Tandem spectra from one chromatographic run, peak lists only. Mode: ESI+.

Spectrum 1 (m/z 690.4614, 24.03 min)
         m/z           RA
=========================
     305.249            1
     309.280            2
     310.282            1
     655.439            1
     687.969            1
     688.472            1
     690.461          100

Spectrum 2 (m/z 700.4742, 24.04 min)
         m/z           RA
=========================
      90.977            1
     226.952            2
     309.280            1
     362.927            2
     632.394            1
     668.448           11
     668.949            7
     669.450            3
     669.955            1
     698.451            6
     698.487            3
     698.546            1
     698.953            7
     700.474          100

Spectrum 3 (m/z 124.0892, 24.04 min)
         m/z           RA
=========================
      62.929            7
      64.927            9
      77.039            3
      79.054            3
      82.065            2
      83.060            8
     103.956            1
     105.954            1
     106.065            4
     107.073            3
     121.090            2
     121.967            2
     122.097           50
     124.087          100

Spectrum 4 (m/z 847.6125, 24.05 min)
         m/z           RA
=========================
      81.070            2
     847.612          100

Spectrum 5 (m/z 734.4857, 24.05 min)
         m/z           RA
=========================
     307.263            3
     668.449            3
     668.949            3
     700.473           10
     700.975            9
     701.479            4
     701.980            3
     734.487          100

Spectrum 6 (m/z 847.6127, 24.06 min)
         m/z           RA
=========================
     847.612          100

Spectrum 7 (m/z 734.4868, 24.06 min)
         m/z           RA
=========================
     307.265            2
     308.266            1
     668.448            2
     668.945            1
     699.469            1
     700.472            6
     700.975            5
     701.478            3
     732.002            1
     732.494            1
     734.487          100

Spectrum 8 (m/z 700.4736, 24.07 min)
         m/z           RA
=========================
      90.978            1
     226.952            2
     309.280            1
     668.448            9
     668.948            6
     669.451            2
     698.453            7
     698.541            1
     698.952            7
     700.474          100

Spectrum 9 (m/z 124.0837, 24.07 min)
         m/z           RA
=========================
      62.929            7
      64.927            8
      77.039            2
      79.054            2
      82.065            2
      83.060            5
     105.954            1
     106.065            3
     107.072            2
     120.081            1
     121.088            1
     121.967            3
     122.097           48
     124.087          100

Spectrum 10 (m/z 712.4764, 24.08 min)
         m/z           RA
=========================
     305.248            1
     309.279            1
     677.450            1
     677.956            1
     709.979            1
     710.482            1
     710.585            1
     712.474          100

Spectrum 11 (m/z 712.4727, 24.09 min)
         m/z           RA
=========================
     305.248            1
     309.280            2
     677.959            1
     709.982            1
     710.484            1
     712.474          100

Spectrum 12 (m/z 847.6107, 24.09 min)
         m/z           RA
=========================
     507.278            1
     847.612          100

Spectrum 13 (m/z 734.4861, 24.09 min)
         m/z           RA
=========================
     227.200            1
     307.264            3
     309.278            1
     668.443            1
     699.464            2
     700.472            3
     700.973            2
     701.475            2
     732.495            1
     734.487          100

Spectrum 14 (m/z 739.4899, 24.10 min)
         m/z           RA
=========================
     309.279            4
     605.382            4
     659.417            2
     659.916            3
     667.416            5
     667.916            3
     668.418            3
     737.003            3
     737.500            4
     739.490          100

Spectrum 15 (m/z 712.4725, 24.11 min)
         m/z           RA
=========================
     305.249            1
     309.280            2
     709.981            1
     710.483            1
     712.474          100

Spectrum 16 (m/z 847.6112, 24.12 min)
         m/z           RA
=========================
     507.276            1
     712.475            1
     847.611          100

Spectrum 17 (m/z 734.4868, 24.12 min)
         m/z           RA
=========================
     227.201            2
     307.263            2
     699.468            2
     699.968            2
     700.473            3
     700.978            2
     734.488          100

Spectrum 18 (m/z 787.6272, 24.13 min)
         m/z           RA
=========================
     787.518            4
     787.627          100
     788.021            5

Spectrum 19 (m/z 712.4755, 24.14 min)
         m/z           RA
=========================
     305.248            1
     309.279            2
     310.283            1
     709.982            1
     710.480            1
     712.474          100

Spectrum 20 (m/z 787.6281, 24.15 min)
         m/z           RA
=========================
     787.516            4
     787.627          100
     788.021            4

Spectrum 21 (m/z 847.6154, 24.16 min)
         m/z           RA
=========================
     712.975            2
     847.612          100

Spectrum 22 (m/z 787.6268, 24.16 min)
         m/z           RA
=========================
     722.488            2
     756.500            2
     756.999            2
     787.628          100

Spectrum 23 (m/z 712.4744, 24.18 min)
         m/z           RA
=========================
     305.249            1
     309.280            1
     310.281            1
     709.981            2
     710.482            2
     710.581            1
     712.474          100

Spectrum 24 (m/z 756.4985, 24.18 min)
         m/z           RA
=========================
     690.464            3
     722.486           11
     722.989           10
     723.488            5
     723.994            3
     756.499          100

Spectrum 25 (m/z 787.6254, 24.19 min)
         m/z           RA
=========================
     756.500            4
     757.004            2
     787.627          100

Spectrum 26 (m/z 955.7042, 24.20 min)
         m/z           RA
=========================
     226.953            1
     673.454            1
     955.706          100

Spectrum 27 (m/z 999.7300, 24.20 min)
         m/z           RA
=========================
     771.521            1
     997.698            1
     999.732          100

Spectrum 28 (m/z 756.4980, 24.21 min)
         m/z           RA
=========================
     307.263            4
     722.488            6
     722.989            3
     723.490            3
     756.499          100

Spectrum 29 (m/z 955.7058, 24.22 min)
         m/z           RA
=========================
     673.449            1
     953.663            1
     955.705          100

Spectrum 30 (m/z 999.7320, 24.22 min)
         m/z           RA
=========================
     309.280            2
     717.479            1
     997.692            2
     999.732          100

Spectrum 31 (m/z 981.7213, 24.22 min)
         m/z           RA
=========================
     699.466            1
     981.722          100

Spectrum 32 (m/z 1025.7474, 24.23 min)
         m/z           RA
=========================
     743.493            1
     771.520            1
     956.711            1
    1023.713            2
    1025.748          100

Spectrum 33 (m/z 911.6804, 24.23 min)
         m/z           RA
=========================
     911.680          100

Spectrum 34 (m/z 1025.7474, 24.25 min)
         m/z           RA
=========================
     226.952            1
     743.494            1
     771.523            1
     772.524            1
     955.709            1
     956.711            1
    1023.710            3
    1025.747          100

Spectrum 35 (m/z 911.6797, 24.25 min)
         m/z           RA
=========================
     911.679          100

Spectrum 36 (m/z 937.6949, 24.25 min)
         m/z           RA
=========================
     937.695          100

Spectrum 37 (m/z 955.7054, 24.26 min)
         m/z           RA
=========================
     307.263            1
     309.279            3
     953.671            3
     955.706          100

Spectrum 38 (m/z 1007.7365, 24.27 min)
         m/z           RA
=========================
     725.479            1
     727.497            1
    1005.722            1
    1007.737          100

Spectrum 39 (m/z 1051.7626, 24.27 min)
         m/z           RA
=========================
     769.509            1
     770.507            1
     771.520            1
     772.528            1
     843.545            1
    1049.743            1
    1051.764          100

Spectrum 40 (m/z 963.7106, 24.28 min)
         m/z           RA
=========================
     961.696            1
     963.711          100

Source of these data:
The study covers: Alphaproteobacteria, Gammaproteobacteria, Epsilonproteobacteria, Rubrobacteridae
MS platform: maXis
Extract: acetone extract of biomass
Method: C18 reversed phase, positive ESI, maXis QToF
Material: bacterial cells
Project: A metabolomics toolbox to assess and compare the metabolic potential of unexplored recalcitrant bacteria
Keywords: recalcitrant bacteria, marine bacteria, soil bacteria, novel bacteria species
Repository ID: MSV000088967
